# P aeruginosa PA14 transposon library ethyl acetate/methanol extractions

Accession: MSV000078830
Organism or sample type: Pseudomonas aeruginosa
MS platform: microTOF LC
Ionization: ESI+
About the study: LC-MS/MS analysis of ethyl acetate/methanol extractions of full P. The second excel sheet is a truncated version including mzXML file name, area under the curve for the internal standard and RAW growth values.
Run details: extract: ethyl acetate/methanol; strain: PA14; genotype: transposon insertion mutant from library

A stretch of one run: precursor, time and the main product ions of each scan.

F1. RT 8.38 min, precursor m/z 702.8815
90.977=12; 158.965=12; 175.130=6; 226.951=100; 227.963=5; 230.928=5; 294.943=16; 299.934=12; 324.242=6; 362.932=8; 406.899=6; 428.141=4; 437.076=7; 645.381=4; 700.430=5

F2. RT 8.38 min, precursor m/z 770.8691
158.962=15; 226.949=100; 227.954=8; 228.782=6; 263.202=7; 275.123=8; 294.938=16; 362.924=40; 363.906=7; 401.197=10; 430.912=14; 566.874=5; 645.543=9; 727.453=7; 728.507=9

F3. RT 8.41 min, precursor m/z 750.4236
223.140=2; 265.193=3; 317.905=4; 327.050=2; 331.167=2; 337.098=3; 362.936=3; 391.101=2; 419.195=2; 431.924=3; 441.300=4; 497.291=2; 522.237=2; 523.388=2; 588.946=3; 623.534=2; 653.332=2; 655.333=2; 660.008=2; 693.353=6; 694.381=2; 695.345=9; 696.358=2; 708.878=3; 709.381=100; 710.384=45; 711.386=43; 712.387=18

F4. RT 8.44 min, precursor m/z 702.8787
90.981=3; 158.965=33; 217.106=3; 224.934=3; 226.953=100; 227.959=6; 228.957=2; 235.132=3; 280.138=2; 294.939=8; 326.785=4; 362.929=14; 430.916=10; 497.269=3; 498.905=3; 645.358=5; 646.374=4; 664.617=2

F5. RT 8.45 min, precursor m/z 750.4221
102.092=5; 158.970=3; 181.953=5; 226.974=3; 242.924=2; 260.162=2; 308.161=2; 333.072=5; 334.085=3; 338.973=3; 447.185=2; 459.193=4; 503.228=3; 637.249=4; 640.293=3; 651.520=2; 653.329=4; 690.634=3; 693.354=5; 694.353=4; 695.349=5; 705.512=4; 706.503=3; 709.382=100; 710.373=29; 711.051=3; 711.389=43; 712.389=8

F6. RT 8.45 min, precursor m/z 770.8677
90.976=13; 158.963=13; 173.961=2; 226.952=100; 227.960=9; 270.189=2; 294.943=12; 314.120=2; 362.929=24; 364.930=2; 430.921=17; 431.910=4; 498.891=3; 566.350=3; 566.906=4; 634.885=3; 727.485=6; 728.506=2; 752.622=2

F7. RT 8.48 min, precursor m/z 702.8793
90.980=13; 122.094=3; 158.969=18; 226.952=100; 227.949=5; 228.947=3; 270.912=4; 292.923=3; 294.941=8; 295.942=3; 362.925=11; 430.915=7; 475.369=2; 498.890=4; 645.359=2

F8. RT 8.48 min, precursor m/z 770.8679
90.975=7; 113.871=8; 118.120=5; 122.094=3; 158.967=44; 226.952=100; 227.224=3; 227.951=4; 228.118=6; 260.182=6; 263.152=3; 294.941=16; 349.176=5; 362.934=44; 363.937=3; 430.914=22; 431.910=3; 432.924=2; 483.408=3; 498.898=8; 502.885=4; 727.483=2; 728.511=4; 751.240=6

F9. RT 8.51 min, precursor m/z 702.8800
158.965=25; 162.943=5; 226.952=100; 227.955=6; 257.087=8; 292.913=7; 294.935=10; 313.274=5; 362.929=17; 430.918=6; 456.875=5

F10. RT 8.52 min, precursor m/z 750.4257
102.092=6; 206.056=6; 226.953=10; 237.062=4; 301.207=5; 368.343=10; 369.371=10; 446.081=6; 505.190=7; 521.233=6; 653.368=4; 655.329=5; 656.281=4; 693.364=4; 694.333=7; 695.339=3; 696.381=4; 706.539=4; 709.383=100; 710.386=32; 711.386=41; 712.400=20; 714.651=3; 724.990=9

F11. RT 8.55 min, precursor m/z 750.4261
200.954=7; 327.224=9; 336.058=8; 368.353=11; 385.174=9; 487.201=6; 693.344=16; 694.357=5; 695.367=14; 696.427=6; 709.382=100; 710.181=5; 710.399=22; 711.390=28; 711.679=9; 712.393=14
